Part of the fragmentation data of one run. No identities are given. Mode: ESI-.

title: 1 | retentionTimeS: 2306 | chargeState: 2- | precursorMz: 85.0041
Ion m/z,Int.
85.0041,100.0
57.9928,9.6
58.1359,1.3
67.9350,1.2
//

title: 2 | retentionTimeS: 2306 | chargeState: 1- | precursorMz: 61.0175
Ion m/z,Int.
61.0175,100.0
60.9880,7.7
60.9926,4.2
//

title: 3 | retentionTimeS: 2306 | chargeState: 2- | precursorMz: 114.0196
Ion m/z,Int.
96.0091,100.0
72.9926,20.7
52.0186,16.4
114.0197,6.7
125.5861,3.1
71.4153,3.0
126.3613,3.0
94.0928,2.8
51.7298,2.6
107.3662,2.6
126.3171,2.6
123.6731,2.5
75.8075,2.5
132.7482,2.4
95.7185,2.4
130.8411,2.4
74.8393,2.3
57.3563,2.3
96.2855,2.3
77.7478,2.2
50.5835,2.2
72.7343,2.1
//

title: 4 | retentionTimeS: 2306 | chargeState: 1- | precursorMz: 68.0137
Ion m/z,Int.
68.0137,100.0
50.0029,54.8
65.9980,3.0
//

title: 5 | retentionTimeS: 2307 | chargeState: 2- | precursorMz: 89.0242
Ion m/z,Int.
59.0132,100.0
89.0243,53.7
60.9925,35.7
104.3967,4.1
51.5496,4.0
108.3429,3.8
83.2315,3.6
55.4606,3.6
85.4137,3.3
58.7033,3.2
55.2456,3.1
75.6695,3.1
55.9020,2.9
//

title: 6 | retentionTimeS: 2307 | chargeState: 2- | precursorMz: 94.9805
Ion m/z,Int.
76.9697,100.0
94.9805,57.7
//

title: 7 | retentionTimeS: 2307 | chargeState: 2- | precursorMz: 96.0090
Ion m/z,Int.
96.0090,100.0
52.0186,51.5
77.9693,47.9
68.0136,11.6
80.5407,7.5
65.9054,6.9
85.2893,6.3
93.6249,6.0
98.8436,5.6
92.5128,5.5
61.1880,5.3
66.4687,5.3
56.4144,4.9
//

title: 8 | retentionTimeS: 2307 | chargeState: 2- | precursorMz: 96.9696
Ion m/z,Int.
78.9587,100.0
96.9696,17.8
//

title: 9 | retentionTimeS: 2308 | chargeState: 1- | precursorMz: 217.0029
Ion m/z,Int.
59.0133,100.0
174.9926,43.2
217.0031,7.5
//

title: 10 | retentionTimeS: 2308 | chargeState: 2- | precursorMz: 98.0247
Ion m/z,Int.
98.0247,100.0
75.0050,0.9
65.7212,0.8
119.0084,0.7
84.3729,0.7
61.7993,0.7
118.1476,0.7
68.0563,0.7
57.0270,0.6
53.0621,0.6
55.7973,0.6
50.1820,0.6
52.8974,0.5
//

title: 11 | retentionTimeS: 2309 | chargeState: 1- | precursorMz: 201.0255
Ion m/z,Int.
59.0133,100.0
157.0359,7.1
201.0258,4.7
159.0151,3.7
//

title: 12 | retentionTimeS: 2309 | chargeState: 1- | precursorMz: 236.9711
Ion m/z,Int.
59.0133,100.0
194.9817,33.5
133.9682,8.1
177.9579,7.3
176.9713,5.5
//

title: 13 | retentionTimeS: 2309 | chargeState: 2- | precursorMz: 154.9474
Ion m/z,Int.
154.9475,100.0
172.9579,6.2
72.9928,1.4
124.7300,1.1
108.2694,1.0
90.3452,1.0
88.6536,0.9
120.6170,0.9
122.1527,0.9
117.8738,0.9
135.5387,0.9
132.7998,0.9
79.5497,0.9
82.7749,0.9
72.9679,0.8
//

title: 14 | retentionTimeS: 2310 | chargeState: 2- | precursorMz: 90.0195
Ion m/z,Int.
90.0196,100.0
69.8091,23.1
55.9800,20.1
67.1379,18.3
77.9207,18.2
62.3640,17.5
74.3872,17.2
65.2822,17.0
55.2625,15.8
//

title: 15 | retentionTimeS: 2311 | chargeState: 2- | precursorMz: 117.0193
Ion m/z,Int.
73.0291,100.0
117.0194,21.9
99.0088,9.5
//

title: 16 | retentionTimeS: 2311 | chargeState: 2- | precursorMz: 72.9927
Ion m/z,Int.
72.9927,100.0
51.4265,0.7
81.2132,0.7
66.4867,0.7
63.4193,0.6
58.2484,0.6
64.4376,0.6
67.1730,0.6
55.8744,0.6
57.9512,0.6
53.3442,0.6
56.3828,0.6
50.5385,0.6
50.6454,0.6
//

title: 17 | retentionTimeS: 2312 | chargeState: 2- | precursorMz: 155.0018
Ion m/z,Int.
172.9580,100.0
101.3242,21.7
72.9926,21.5
59.0132,21.5
94.3467,21.2
127.9385,20.1
125.4435,20.1
77.5013,19.3
149.7283,17.9
55.8229,16.6
64.1080,16.4
60.5777,16.1
//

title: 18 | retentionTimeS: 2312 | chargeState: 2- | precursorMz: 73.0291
Ion m/z,Int.
73.0291,100.0
62.0422,1.0
71.1387,0.9
50.3395,0.9
69.6842,0.8
50.7455,0.8
60.5044,0.8
50.1544,0.8
53.5999,0.8
60.1041,0.8
68.6016,0.8
51.2218,0.7
//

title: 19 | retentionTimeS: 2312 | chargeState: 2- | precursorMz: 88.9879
Ion m/z,Int.
59.0133,100.0
60.9926,38.6
88.9879,34.1
64.0188,4.4
103.7018,4.2
62.3299,4.1
51.5631,3.3
//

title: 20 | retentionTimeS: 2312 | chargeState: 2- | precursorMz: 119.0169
Ion m/z,Int.
119.0170,100.0
76.9697,37.4
94.9805,14.0
101.0063,6.2
75.0084,4.9
73.0291,2.7
117.0013,2.2
60.9746,2.1
137.7706,1.3
56.3499,1.3
63.6286,1.2
78.9587,1.2
96.2613,1.1
111.6623,1.1
71.6835,1.1
58.1519,1.1
75.0334,1.0
53.6057,1.0
60.4002,1.0
61.4501,0.9
//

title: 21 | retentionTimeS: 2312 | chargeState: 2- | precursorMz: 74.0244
Ion m/z,Int.
74.0244,100.0
57.9928,48.0
59.0133,4.4
70.0141,4.0
50.9062,3.8
92.9435,3.7
62.0829,3.4
50.1618,3.3
51.3186,3.2
51.2156,3.0
//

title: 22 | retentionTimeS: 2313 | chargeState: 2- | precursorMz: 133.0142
Ion m/z,Int.
115.0037,100.0
71.0134,43.6
133.0143,41.8
72.9927,10.8
89.0243,6.7
59.0133,2.8
//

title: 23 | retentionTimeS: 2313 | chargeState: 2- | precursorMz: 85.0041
Ion m/z,Int.
85.0041,100.0
57.9928,11.2
94.9714,2.0
69.2370,1.8
83.2127,1.8
69.8479,1.7
88.1718,1.7
70.1332,1.6
65.9390,1.6
64.7127,1.6
79.0023,1.5
69.8902,1.5
53.8313,1.5
66.4803,1.4
69.6313,1.4
51.1760,1.3
50.1525,1.3
//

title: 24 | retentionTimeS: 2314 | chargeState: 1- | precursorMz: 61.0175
Ion m/z,Int.
61.0175,100.0
60.9881,8.0
60.9926,4.2
//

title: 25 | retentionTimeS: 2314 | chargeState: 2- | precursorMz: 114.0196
Ion m/z,Int.
96.0091,100.0
72.9928,22.4
114.0197,15.8
52.0185,14.7
72.0087,5.0
60.0254,2.9
87.3607,2.9
104.4837,2.8
78.3290,2.8
63.1278,2.7
110.1015,2.7
124.8692,2.6
125.8959,2.6
72.6803,2.6
57.8060,2.5
63.5813,2.4
67.1773,2.3
58.4026,2.3
53.1533,2.2
60.5371,2.1
//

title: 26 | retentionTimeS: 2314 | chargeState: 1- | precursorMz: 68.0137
Ion m/z,Int.
68.0137,100.0
50.0029,57.9
65.9980,3.1
//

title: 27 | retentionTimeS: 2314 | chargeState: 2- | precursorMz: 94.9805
Ion m/z,Int.
76.9697,100.0
94.9805,58.2
//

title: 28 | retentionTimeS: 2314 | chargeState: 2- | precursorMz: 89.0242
Ion m/z,Int.
59.0133,100.0
60.9925,69.5
89.0243,64.3
106.9441,5.1
53.8471,4.2
63.3447,4.1
79.9868,4.0
63.0049,3.9
61.1885,3.9
63.3310,3.8
62.2819,3.7
//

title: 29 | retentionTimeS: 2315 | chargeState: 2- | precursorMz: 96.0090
Ion m/z,Int.
96.0090,100.0
77.9692,44.2
52.0186,28.3
68.0138,13.9
91.0416,6.3
77.3843,6.0
74.7048,6.0
64.3489,5.2
52.6014,5.1
51.5635,5.0
56.0812,4.8
//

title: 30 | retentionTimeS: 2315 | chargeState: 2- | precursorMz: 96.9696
Ion m/z,Int.
78.9587,100.0
96.9696,20.6
//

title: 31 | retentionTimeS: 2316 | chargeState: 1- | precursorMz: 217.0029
Ion m/z,Int.
59.0133,100.0
174.9925,44.6
217.0031,7.7
//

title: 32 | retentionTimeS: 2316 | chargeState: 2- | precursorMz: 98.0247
Ion m/z,Int.
98.0247,100.0
95.3417,0.9
111.1160,0.8
80.3261,0.8
108.4231,0.8
81.5754,0.7
56.2575,0.7
53.3654,0.7
57.4257,0.6
//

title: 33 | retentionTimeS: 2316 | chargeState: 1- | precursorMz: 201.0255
Ion m/z,Int.
59.0133,100.0
157.0359,8.3
201.0256,4.8
159.0149,4.4
//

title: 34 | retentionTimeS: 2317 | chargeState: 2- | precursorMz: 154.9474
Ion m/z,Int.
154.9474,100.0
172.9579,5.4
110.2492,1.3
121.6894,1.2
55.9253,1.1
128.8389,1.1
161.9462,1.1
91.7970,1.0
65.2937,1.0
72.9927,1.0
71.4434,1.0
100.0002,1.0
82.8903,0.9
78.0605,0.9
59.7479,0.9
64.7656,0.8
//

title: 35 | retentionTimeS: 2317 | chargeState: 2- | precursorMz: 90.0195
Ion m/z,Int.
73.7207,100.0
98.2791,96.8
78.3043,91.1
100.8118,84.6
84.8868,83.2
77.3257,82.0
76.2010,81.5
50.6622,80.8
70.7472,76.6
59.0137,68.1
//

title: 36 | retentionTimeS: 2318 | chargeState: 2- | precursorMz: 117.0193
Ion m/z,Int.
73.0291,100.0
117.0194,21.9
99.0088,9.6
//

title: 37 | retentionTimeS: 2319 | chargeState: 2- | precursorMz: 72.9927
Ion m/z,Int.
72.9927,100.0
82.4444,0.7
53.3795,0.7
60.0575,0.7
77.3812,0.7
79.8994,0.6
52.2891,0.6
//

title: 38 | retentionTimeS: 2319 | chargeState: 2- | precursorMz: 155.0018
Ion m/z,Int.
59.0132,100.0
172.9581,86.9
126.1710,23.4
116.4711,22.7
72.9927,21.4
111.0820,20.4
69.4219,20.0
132.4013,19.6
52.2043,18.7
125.5829,18.2
112.1857,18.0
61.0534,17.5
65.2512,17.1
71.6771,15.9
51.8602,15.5
62.1995,15.4
//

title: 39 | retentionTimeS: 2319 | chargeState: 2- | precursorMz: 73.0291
Ion m/z,Int.
73.0291,100.0
76.5111,0.9
85.8228,0.9
75.7105,0.9
62.6897,0.8
62.2098,0.8
60.5476,0.8
51.6121,0.7
//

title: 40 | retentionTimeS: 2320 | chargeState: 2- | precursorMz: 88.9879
Ion m/z,Int.
59.0133,100.0
60.9925,55.2
88.9878,35.7
97.6148,4.3
91.6317,4.3
91.4890,4.0
58.2545,4.0
95.7516,3.8
64.0365,3.8
62.9085,3.4
62.2645,3.3
78.8125,3.3
53.3058,3.2
63.6398,3.2
53.8710,3.1
54.1760,3.1
//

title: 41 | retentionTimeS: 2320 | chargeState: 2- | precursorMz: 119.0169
Ion m/z,Int.
119.0170,100.0
76.9697,38.7
94.9805,12.6
101.0064,6.3
73.0289,5.4
60.9745,5.3
75.0083,5.0
137.0276,3.1
117.0012,2.2
75.0333,1.7
106.3753,1.5
126.5257,1.3
96.7273,1.2
68.5936,1.2
138.0387,1.1
61.5037,1.1
103.2844,1.1
91.3654,1.1
89.6917,1.1
137.1756,1.1
94.5565,1.0
111.9919,1.0
//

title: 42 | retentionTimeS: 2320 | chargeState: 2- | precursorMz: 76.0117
Ion m/z,Int.
76.0117,100.0
73.9961,4.4
91.6314,2.2
69.7079,2.0
63.6549,2.0
66.1236,2.0
91.0553,1.9
54.3548,1.9
63.8831,1.7
54.0213,1.7
//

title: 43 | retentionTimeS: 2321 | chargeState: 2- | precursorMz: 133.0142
Ion m/z,Int.
115.0037,100.0
71.0134,44.8
133.0143,44.2
72.9927,10.4
89.0242,7.6
59.0132,2.3
//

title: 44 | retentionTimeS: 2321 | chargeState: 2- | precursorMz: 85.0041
Ion m/z,Int.
85.0041,100.0
57.9928,9.0
99.3035,1.4
93.0857,1.2
78.5348,1.2
67.1277,1.1
65.9777,1.1
59.4084,1.1
62.7594,1.0
62.1574,1.0
//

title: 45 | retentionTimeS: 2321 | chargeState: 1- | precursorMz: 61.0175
Ion m/z,Int.
61.0175,100.0
60.9880,7.1
60.9925,4.2
//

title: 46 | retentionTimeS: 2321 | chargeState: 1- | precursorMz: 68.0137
Ion m/z,Int.
68.0137,100.0
50.0029,58.3
65.9980,2.6
//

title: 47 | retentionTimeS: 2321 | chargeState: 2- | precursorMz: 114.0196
Ion m/z,Int.
96.0090,100.0
72.9927,32.5
114.0196,17.2
52.0185,11.2
72.0087,4.7
86.0246,3.8
83.4797,2.5
75.0051,2.5
79.7175,2.5
91.6895,2.4
73.9106,2.4
97.0967,2.3
95.3927,2.3
56.2572,2.3
61.2053,2.3
63.0589,2.3
96.7903,2.3
94.5155,2.2
50.3638,2.1
57.6032,2.1
59.6711,2.1
54.1677,2.0
//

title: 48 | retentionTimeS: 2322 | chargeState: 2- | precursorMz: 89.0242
Ion m/z,Int.
59.0133,100.0
89.0243,55.7
60.9925,46.3
91.6320,3.7
87.4773,3.6
72.7008,3.6
74.0988,3.4
65.2513,3.3
78.0945,3.2
57.9185,3.1
//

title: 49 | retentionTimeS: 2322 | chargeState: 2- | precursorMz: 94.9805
Ion m/z,Int.
76.9697,100.0
94.9805,54.7
//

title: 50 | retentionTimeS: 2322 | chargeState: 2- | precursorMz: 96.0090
Ion m/z,Int.
96.0090,100.0
77.9693,44.0
52.0185,43.8
68.0138,13.1
97.8505,6.9
91.6328,6.5
69.6302,6.5
81.9448,6.4
57.9953,6.0
82.0871,6.0
83.7319,6.0
51.7070,5.4
51.1163,5.1
53.8781,5.1
//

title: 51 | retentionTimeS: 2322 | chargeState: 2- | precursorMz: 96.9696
Ion m/z,Int.
78.9587,100.0
96.9695,18.2
//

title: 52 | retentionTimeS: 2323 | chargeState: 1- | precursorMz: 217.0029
Ion m/z,Int.
59.0133,100.0
174.9926,42.1
217.0032,6.3
//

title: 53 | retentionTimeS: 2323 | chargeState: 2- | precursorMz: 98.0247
Ion m/z,Int.
98.0247,100.0
91.6330,1.6
71.0135,0.8
87.4375,0.7
91.3273,0.7
79.2481,0.7
110.9261,0.7
72.7756,0.7
70.0294,0.7
69.6646,0.6
73.3787,0.6
53.6781,0.5
//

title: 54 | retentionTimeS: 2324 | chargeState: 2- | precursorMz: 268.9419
Ion m/z,Int.
226.9317,100.0
166.9106,91.8
208.9210,51.0
164.9312,43.2
184.9211,36.3
182.9418,14.0
//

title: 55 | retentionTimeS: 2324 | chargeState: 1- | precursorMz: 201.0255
Ion m/z,Int.
59.0133,100.0
157.0356,7.4
201.0257,7.1
159.0149,2.8
//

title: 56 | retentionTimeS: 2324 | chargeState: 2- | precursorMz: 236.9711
Ion m/z,Int.
59.0133,100.0
194.9817,36.3
133.9682,10.6
177.9579,9.6
176.9714,6.2
78.9588,2.1
//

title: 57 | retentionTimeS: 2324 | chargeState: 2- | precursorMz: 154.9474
Ion m/z,Int.
154.9475,100.0
172.9581,6.1
72.9927,2.6
162.8203,1.3
78.3154,1.2
128.6019,1.2
137.1759,1.2
128.1484,1.1
103.1976,1.1
102.3956,1.1
72.8874,1.1
107.4583,1.0
72.4963,1.0
144.6469,1.0
105.1851,1.0
122.6079,1.0
107.2458,1.0
107.1496,1.0
59.0132,1.0
77.7306,1.0
56.7998,0.9
102.3917,0.9
//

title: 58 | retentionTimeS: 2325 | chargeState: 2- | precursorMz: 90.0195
Ion m/z,Int.
91.6334,100.0
90.0195,87.8
91.6309,58.8
83.8477,51.7
109.5047,50.2
84.0829,47.7
84.4546,41.7
77.2241,41.0
64.2291,39.6
77.2267,37.3
//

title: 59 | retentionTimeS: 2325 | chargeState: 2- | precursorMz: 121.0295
Ion m/z,Int.
121.0295,100.0
93.0345,16.8
90.9828,2.7
135.1811,2.6
87.1884,2.6
108.4563,2.6
66.9935,2.4
66.6193,2.3
81.2903,2.3
54.9227,2.2
85.9350,2.2
72.4750,2.1
59.7727,2.1
61.8793,2.0
//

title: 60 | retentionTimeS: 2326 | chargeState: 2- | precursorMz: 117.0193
Ion m/z,Int.
73.0291,100.0
117.0194,24.0
99.0088,8.9
//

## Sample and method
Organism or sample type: Mus musculus
Acquired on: Thermo Exactive Plus Orbitrap
Method: HILIC, negative mode
Material: bone marrow-derived macrophages
Genotype: wild type
Time: 9 h
Treatment: cystine starvation plus LPS
Sample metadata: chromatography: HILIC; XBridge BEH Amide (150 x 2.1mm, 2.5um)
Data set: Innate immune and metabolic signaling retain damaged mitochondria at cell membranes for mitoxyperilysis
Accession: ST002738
